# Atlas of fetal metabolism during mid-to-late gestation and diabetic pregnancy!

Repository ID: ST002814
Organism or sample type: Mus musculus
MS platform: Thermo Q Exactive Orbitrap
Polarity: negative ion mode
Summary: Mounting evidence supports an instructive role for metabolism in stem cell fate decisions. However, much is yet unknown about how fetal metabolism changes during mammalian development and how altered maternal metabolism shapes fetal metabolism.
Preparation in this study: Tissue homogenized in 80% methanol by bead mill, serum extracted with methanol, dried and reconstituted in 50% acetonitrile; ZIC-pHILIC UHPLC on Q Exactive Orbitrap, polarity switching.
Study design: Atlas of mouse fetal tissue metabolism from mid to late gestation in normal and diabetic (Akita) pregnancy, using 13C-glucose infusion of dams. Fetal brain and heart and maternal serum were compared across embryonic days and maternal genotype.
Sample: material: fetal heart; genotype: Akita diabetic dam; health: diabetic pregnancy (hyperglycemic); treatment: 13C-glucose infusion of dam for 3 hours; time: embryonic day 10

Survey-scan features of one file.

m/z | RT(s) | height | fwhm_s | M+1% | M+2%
295.0941 | 477 | 3.3e4 | 12 | - | -
308.1184 | 477 | 2.6e4 | 12 | - | -
86.0236 | 477 | 2.4e4 | 41 | - | -
223.0282 | 477 | 2.1e4 | 21 | - | -
78.9578 | 480 | 2.5e5 | 9 | - | -
149.0549 | 480 | 2.5e5 | 9 | 17 | -
146.0380 | 480 | 2.2e5 | 18 | - | -
144.0055 | 480 | 2.0e5 | 56 | - | -
307.0736 | 480 | 1.5e5 | 15 | - | -
243.0624 | 480 | 1.4e5 | 18 | - | -
455.0958 | 480 | 1.3e5 | 15 | - | -
308.0727 | 480 | 1.3e5 | 22 | - | -
320.0113 | 480 | 1.2e5 | 21 | - | -
267.0726 | 480 | 1.1e5 | 37 | - | -
302.0553 | 480 | 9.3e4 | 18 | - | -
290.0632 | 480 | 9.0e4 | 22 | - | -
756.1947 | 480 | 6.6e4 | 12 | - | -
446.0753 | 480 | 6.6e4 | 15 | - | -
71.5152 | 480 | 6.1e4 | 19 | - | -
326.1093 | 480 | 5.5e4 | 18 | - | -
144.0658 | 480 | 4.9e4 | 37 | - | -
139.0062 | 480 | 4.4e4 | 78 | - | -
72.0079 | 480 | 3.5e4 | 28 | - | -
195.0295 | 480 | 2.7e4 | 41 | - | -
136.0063 | 480 | 2.6e4 | 12 | - | -
155.0341 | 480 | 2.4e4 | 15 | - | -
110.0237 | 480 | 2.3e4 | 50 | - | -
74.0236 | 484 | 3.5e5 | 21 | - | -
146.0631 | 484 | 3.1e5 | 9 | - | -
204.0510 | 484 | 2.1e5 | 18 | - | -
291.0840 | 484 | 2.0e5 | 12 | - | -
146.0690 | 484 | 1.8e5 | 15 | - | -
146.0203 | 484 | 1.5e5 | 12 | - | -
329.0306 | 484 | 1.3e5 | 18 | - | -
286.0735 | 484 | 1.1e5 | 21 | - | -
475.1467 | 484 | 8.6e4 | 18 | - | -
292.0678 | 484 | 8.4e4 | 21 | - | -
397.1149 | 484 | 7.1e4 | 15 | - | -
162.9571 | 484 | 7.0e4 | 487 | - | -
489.1430 | 484 | 6.0e4 | 18 | - | -
